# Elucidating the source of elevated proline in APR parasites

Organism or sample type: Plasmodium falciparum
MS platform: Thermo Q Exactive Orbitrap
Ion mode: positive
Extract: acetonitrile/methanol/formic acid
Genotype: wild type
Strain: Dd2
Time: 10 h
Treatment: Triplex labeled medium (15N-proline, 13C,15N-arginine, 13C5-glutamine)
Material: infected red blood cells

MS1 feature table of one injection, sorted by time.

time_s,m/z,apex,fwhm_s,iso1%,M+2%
391,181.988,1.3e5,2,-,-
392,100.065,1.1e5,2,-,-
392,768.590,2.8e5,4,48,-
392,87.399,2.8e5,1,-,-
392,77.038,2.7e5,5,-,-
392,100.050,1.1e5,6,-,-
393,742.575,6.2e5,4,50,-
393,84.507,3.8e5,2,-,-
393,87.734,2.0e5,4,-,-
393,84.506,1.2e5,2,-,-
393,87.623,4.5e5,3,-,-
393,87.399,3.5e5,3,-,-
393,113.964,2.1e5,1,-,-
393,110.020,2.0e5,1,-,-
393,740.559,1.6e5,5,-,-
393,87.510,1.6e5,4,-,-
393,98.512,1.4e5,1,-,-
393,87.175,1.3e5,4,-,-
394,772.621,1.3e5,7,51,-
394,728.560,2.9e5,5,-,-
394,86.065,1.4e5,4,-,-
395,760.041,2.7e5,1,-,-
395,86.951,1.1e5,6,-,-
395,729.563,1.6e5,3,-,-
396,84.618,5.5e5,3,-,-
396,190.144,4.7e5,5,-,-
396,716.559,3.2e5,5,46,-
396,84.283,3.2e5,2,-,-
396,84.731,2.9e5,3,-,-
396,747.609,2.6e5,5,-,-
396,718.574,2.4e5,6,51,-
396,190.395,2.0e5,5,-,-
396,714.543,1.6e5,4,43,-
396,726.544,1.5e5,5,-,-
396,777.616,1.2e5,4,-,-
396,189.640,1.2e5,4,-,-
396,84.732,2.3e5,2,-,-
397,746.605,5.9e5,5,-,-
397,765.608,1.2e5,5,-,-
397,414.358,1.8e5,5,-,-
397,424.342,1.7e5,4,-,-
397,783.068,1.1e5,4,50,-
397,81.617,6.1e5,3,-,-
397,744.554,6.1e5,4,-,-
397,82.951,1.7e5,4,-,-
397,564.360,1.6e5,5,-,-
398,768.551,3.2e5,5,-,-
398,778.536,1.3e5,4,40,-
398,771.572,1.2e5,5,-,-
398,704.559,1.1e5,5,-,-
399,128.131,5.5e5,1,-,-
399,745.557,3.1e5,4,-,-
399,769.558,2.9e5,5,68,-
399,81.393,2.2e5,4,-,-
399,750.593,2.0e5,4,-,-
399,183.640,1.4e5,4,-,-
399,690.545,1.2e5,3,50,-
399,81.729,4.8e5,4,-,-
399,81.616,2.9e5,2,-,-
399,730.538,5.3e5,4,48,-
399,754.537,4.6e5,4,41,-
399,84.060,1.2e5,6,-,-
399,718.539,1.8e5,4,41,-
400,400.342,6.6e5,4,24,-
400,224.201,1.1e5,34,-,-
400,720.590,3.9e5,4,49,-
400,742.537,2.2e5,5,40,-
401,166.086,6.8e5,4,-,-
401,109.092,2.0e5,1,-,-
401,120.081,6.7e5,4,-,-
401,137.087,1.4e5,1,-,-
401,728.521,2.2e5,5,48,-
401,157.110,3.8e5,4,10,-
402,109.092,2.7e5,3,-,-
402,260.107,7.0e5,5,-,-
402,393.309,2.5e5,5,24,-
402,137.087,1.9e5,2,-,-
402,210.050,1.2e5,3,-,-
402,413.212,1.6e5,3,-,-
402,371.327,1.5e5,5,33,-
402,156.104,1.4e5,3,-,-
402,481.199,1.4e5,3,-,-
403,141.959,2.8e5,2,-,-
403,126.119,2.5e5,4,-,-
403,110.098,1.7e5,3,-,-
403,184.986,1.1e5,2,-,-
403,77.038,2.6e5,22,-,-
403,354.075,3.1e5,5,14,-
403,217.094,2.6e5,5,-,-
404,100.050,1.2e5,6,-,-
404,100.102,1.3e5,3,-,-
404,89.060,1.1e5,36,-,-
404,301.285,5.0e5,7,21,-
405,121.966,2.2e5,7,-,-
405,103.955,1.5e5,3,-,-
405,139.988,1.4e5,1,-,-
405,123.965,1.2e5,1,-,-
406,332.331,1.2e5,11,-,-
406,130.098,1.2e5,5,-,-
407,124.087,6.8e5,4,8,-
407,100.102,1.2e5,2,-,-
407,129.139,1.4e5,16,-,-
407,261.110,1.2e5,16,-,-
408,182.082,1.8e5,5,-,-
408,226.045,1.5e5,4,-,-
408,136.076,1.1e5,4,-,-
408,146.165,5.1e5,15,-,-
408,406.132,1.6e5,5,-,-
408,100.102,1.3e5,1,-,-
409,608.386,1.2e5,5,32,-
410,158.154,1.2e5,7,-,-
410,100.102,1.2e5,3,-,-
410,303.884,1.2e5,1,-,-
411,343.296,3.2e5,5,20,-
411,250.178,3.9e5,14,16,-
411,365.278,3.9e5,5,-,-
411,292.133,2.1e5,5,13,-
411,203.223,1.1e5,27,-,-
411,132.102,3.5e5,8,-,-
412,100.086,1.1e5,3,-,-
412,124.087,5.2e5,1,-,-
412,88.076,3.6e5,113,6,-
412,130.109,2.0e5,28,-,-
412,173.079,1.3e5,11,-,-
413,87.055,2.0e5,14,-,-
413,124.087,4.9e5,1,-,-
415,80.948,1.3e5,28,-,-
416,176.066,3.2e5,5,8,-
416,192.160,2.4e5,5,13,-
416,182.985,1.4e5,2,-,-
417,86.096,5.5e5,1,6,-
418,125.000,1.6e5,7,-,-
418,100.049,1.1e5,1,-,-
419,700.453,1.6e5,5,42,-
419,678.471,6.7e5,6,40,11
420,100.049,1.1e5,1,-,-
420,787.669,2.8e5,6,-,-
421,785.654,1.6e5,5,49,-
421,150.059,1.5e5,4,-,-
421,75.100,1.9e5,5,-,-
421,788.673,1.4e5,6,-,-
422,90.977,5.1e5,1,-,-
422,676.456,3.0e5,6,41,-
423,158.964,6.2e5,18,-,-
423,759.638,2.3e5,6,50,-
424,86.096,5.6e5,5,6,-
424,176.066,3.2e5,5,8,-
424,664.455,2.1e5,6,-,-
424,757.623,1.2e5,5,52,-
424,755.604,1.4e5,5,-,-
425,734.626,4.2e5,5,27,5
426,107.070,1.6e5,8,-,-
426,100.049,1.2e5,3,-,-
426,100.102,1.2e5,3,-,-
427,260.124,2.5e5,6,-,-
427,114.092,1.4e5,19,-,-
427,132.102,6.6e5,1,-,-
427,666.435,1.5e5,5,40,-
427,123.092,2.4e5,33,-,-
427,164.930,1.8e5,27,-,-
427,652.446,1.1e5,6,23,-
428,165.114,2.2e5,12,-,-
428,198.178,1.2e5,16,-,-
428,732.610,5.8e5,5,-,-
428,245.223,1.2e5,7,-,-
429,729.591,5.1e5,4,44,-
429,420.885,1.4e5,2,-,-
430,717.591,2.9e5,3,42,-
430,740.409,1.9e5,2,35,-
430,672.422,3.8e5,3,37,-
430,77.038,2.5e5,9,-,-
430,751.573,1.7e5,4,46,-
430,753.588,3.3e5,4,51,-
430,78.173,1.7e5,3,-,-
431,104.107,4.0e5,2,-,-
431,739.572,2.1e5,4,-,-
431,658.406,1.3e5,3,-,-
431,158.942,1.3e5,1,-,-
432,226.911,1.7e5,1,-,-
432,247.145,1.4e5,3,-,-
432,217.105,1.3e5,7,-,-
432,158.954,1.2e5,3,-,-
432,158.956,3.7e5,4,-,-
432,80.616,3.4e5,4,-,-
432,80.727,1.4e5,3,-,-
432,794.547,1.1e5,3,-,-
432,85.648,1.2e5,4,-,-
432,80.615,1.1e5,3,-,-
432,269.126,3.2e5,5,-,-
433,726.059,3.3e5,2,-,-
433,793.545,3.0e5,3,-,-
433,216.923,6.8e5,8,-,-
433,723.542,5.6e5,6,-,-
433,737.359,3.0e5,1,-,-
433,701.560,2.4e5,4,-,-
433,431.143,2.3e5,2,-,-
433,430.683,2.7e5,2,-,-
433,218.920,2.7e5,3,-,-
433,80.948,2.3e5,3,-,-
433,90.556,1.7e5,5,-,-
434,228.621,6.3e5,6,-,-
434,413.266,3.5e5,3,-,-
434,91.399,1.6e5,6,-,-
434,498.612,1.4e5,2,-,-
434,225.303,5.3e5,5,-,-
434,772.856,3.2e5,6,-,-
434,85.649,2.7e5,5,-,-
434,157.997,2.0e5,2,-,-
434,488.873,1.9e5,3,-,-
434,176.975,1.9e5,2,-,-
434,124.724,1.4e5,4,-,-
434,78.094,6.3e5,6,-,-
434,199.991,3.8e5,7,-,-
434,724.545,3.2e5,5,-,-
434,90.730,2.6e5,7,-,-
434,122.058,1.5e5,2,-,-
434,107.727,3.0e5,7,-,-
434,668.870,3.0e5,6,-,-
434,237.075,2.5e5,2,-,-
434,420.885,2.4e5,4,-,-
434,78.093,2.1e5,5,-,-
435,228.624,5.6e5,3,-,-
435,771.353,4.2e5,3,-,-
435,352.898,2.6e5,4,-,-
435,157.995,2.4e5,6,-,-
435,77.038,1.8e5,3,-,-
435,225.299,5.9e5,6,-,-
435,269.079,2.0e5,5,-,-
435,70.539,2.0e5,6,-,-
435,90.557,1.9e5,4,-,-
435,277.098,1.5e5,3,-,-
435,218.152,5.5e5,8,19,-
435,703.365,2.5e5,4,-,-
435,737.860,2.4e5,2,-,-
436,220.167,2.4e5,2,-,-
436,91.400,1.6e5,4,-,-
436,430.890,2.4e5,7,-,-
436,414.270,1.5e5,2,-,-
436,250.051,1.3e5,3,-,-
436,195.123,1.2e5,2,-,-
436,711.542,6.4e5,5,44,-
436,158.944,5.8e5,4,-,-
436,226.927,2.5e5,2,-,-
436,430.677,2.4e5,3,-,-
436,80.616,1.3e5,2,-,-
436,435.288,1.3e5,4,-,-
437,158.958,5.5e5,5,-,-
437,90.986,4.0e5,2,-,-
437,158.958,3.0e5,6,-,-
437,90.969,2.1e5,1,-,-
437,296.944,2.0e5,6,-,-
437,362.851,1.5e5,3,-,-
437,259.178,1.2e5,6,-,-
438,226.913,6.9e5,1,-,-
438,332.331,1.9e5,1,-,-
438,186.118,1.1e5,7,-,-
438,228.623,3.1e5,3,-,-
438,90.980,2.7e5,3,-,-
438,77.038,2.0e5,1,-,-
438,159.018,3.9e5,3,-,-
438,793.545,1.1e5,2,-,-
439,675.544,2.4e5,5,43,-
439,765.513,1.9e5,4,52,-
439,431.153,1.5e5,2,-,-
439,640.320,1.8e5,3,-,-
439,305.157,1.4e5,5,-,-
439,102.128,1.8e5,7,-,-
439,550.351,1.4e5,3,-,-
439,689.559,1.3e5,3,-,-
440,226.913,5.5e5,1,-,-
440,90.967,2.5e5,1,-,-
440,226.977,1.5e5,4,-,-
440,158.942,3.0e5,1,-,-
440,90.984,1.2e5,1,-,-
440,90.987,2.0e5,2,-,-
440,226.933,1.7e5,2,-,-
440,100.102,1.2e5,4,-,-
441,77.038,2.4e5,2,-,-
441,101.071,2.1e5,18,-,-
441,572.333,2.1e5,5,42,-
441,107.070,1.5e5,3,-,-
441,158.911,3.0e5,1,-,-
442,261.131,1.8e5,8,-,-
442,644.390,1.3e5,7,37,-
442,217.105,1.5e5,11,-,-
442,173.079,1.4e5,13,-,-
442,77.038,2.7e5,2,-,-
443,570.318,1.9e5,5,35,-
443,72.081,1.3e5,6,-,-
443,638.305,1.5e5,4,38,-
443,198.177,1.2e5,15,-,-
444,162.050,3.7e5,5,-,-
444,226.860,1.7e5,2,-,-
444,124.087,4.6e5,7,-,-
444,169.094,2.0e5,3,-,-
444,157.097,1.7e5,5,-,-
444,298.025,1.6e5,5,-,-
444,510.038,3.1e5,5,12,-
444,118.086,2.7e5,7,-,-
444,238.088,2.5e5,4,-,-
444,385.199,1.8e5,3,7,-
444,374.063,1.6e5,4,-,-
444,548.336,1.4e5,4,-,-
444,125.130,1.1e5,5,-,-
444,132.102,3.3e5,6,-,-
444,442.051,2.3e5,4,-,-
444,578.026,1.4e5,5,21,-
445,165.114,1.4e5,10,-,-
445,546.319,1.2e5,5,30,-
446,222.149,1.5e5,4,22,-
446,198.113,1.1e5,2,-,-
446,132.102,3.7e5,26,-,-
446,77.038,2.9e5,11,-,-
447,214.171,1.1e5,3,-,-
448,118.123,1.7e5,5,-,-
448,662.825,1.3e5,2,-,-
448,186.912,1.1e5,3,-,-
448,390.875,3.0e5,2,-,-
448,458.862,2.5e5,2,-,-
448,526.850,2.5e5,2,-,-
448,594.837,1.9e5,2,-,-
448,436.880,1.2e5,2,-,-
448,322.887,6.9e5,2,-,-
448,250.178,3.5e5,6,17,-
448,172.095,3.4e5,7,9,-
448,284.010,1.6e5,1,-,-
449,148.035,2.7e5,3,-,-
449,300.905,2.3e5,2,-,-
449,152.048,1.3e5,2,-,-
449,510.834,1.3e5,2,-,-
449,374.859,3.3e5,2,-,-
449,442.846,1.8e5,2,-,-
449,306.871,3.9e5,2,-,-
449,426.830,2.4e5,2,-,-
449,130.159,1.8e5,32,-,-
449,352.877,1.4e5,2,-,-
449,448.812,1.1e5,2,-,-
450,404.848,3.6e5,2,-,-
450,90.074,7.0e5,1,-,-
450,124.938,3.2e5,3,-,-
450,502.825,3.0e5,2,-,-
450,244.897,2.1e5,2,-,-
450,622.784,1.7e5,2,-,-
450,524.807,1.5e5,2,-,-
450,106.086,2.7e5,4,-,-
450,217.155,1.2e5,3,-,-
450,518.799,2.2e5,2,-,-
450,638.758,1.3e5,2,-,-
451,398.840,4.9e5,2,-,-
451,300.863,3.8e5,2,-,-
451,420.822,2.0e5,2,-,-
451,322.845,1.7e5,2,-,-
451,242.114,1.6e5,4,14,-
451,270.874,1.1e5,2,-,-
451,278.881,6.8e5,2,-,-
451,248.892,2.5e5,2,-,-
451,242.926,2.1e5,3,-,-
451,260.871,2.0e5,2,-,-
451,534.773,1.4e5,2,-,-
451,436.796,1.1e5,2,-,-
451,338.819,1.8e5,2,-,-
451,182.902,1.4e5,3,-,-
451,316.837,3.3e5,3,-,-
451,414.814,3.1e5,2,-,-
452,106.951,1.6e5,5,-,-
452,452.770,1.3e5,2,-,-
452,632.333,1.2e5,3,39,-
452,179.983,6.8e5,2,-,-
452,183.996,3.0e5,2,-,-
452,430.788,2.2e5,12,-,-
452,590.359,2.1e5,3,39,-
453,294.855,5.5e5,12,-,-
453,264.866,3.0e5,6,-,-
453,354.793,2.1e5,8,-,-
453,438.754,1.7e5,5,-,-
453,198.876,6.9e5,7,-,-
453,332.811,4.7e5,7,-,-
453,348.827,2.2e5,5,-,-
453,276.845,1.7e5,10,-,-
453,318.795,1.3e5,3,-,-
453,416.772,1.2e5,4,-,-
453,280.839,5.9e5,4,-,-
453,258.900,5.1e5,5,-,-
453,358.835,1.9e5,3,-,-
453,252.046,1.6e5,6,-,-
453,532.317,1.6e5,4,29,-
453,432.788,1.4e5,7,-,-
454,310.829,5.4e5,6,-,-
454,364.801,4.6e5,3,-,-
454,454.728,2.0e5,4,-,-
454,442.796,1.9e5,2,-,-
454,446.762,1.8e5,7,-,-
454,470.702,1.6e5,3,-,-
454,216.848,1.6e5,4,-,-
454,429.241,1.6e5,19,32,-
454,402.757,1.5e5,3,-,-
454,282.838,1.5e5,4,-,-
454,292.818,1.3e5,6,-,-
454,312.827,1.3e5,5,-,-
454,426.823,1.2e5,3,-,-
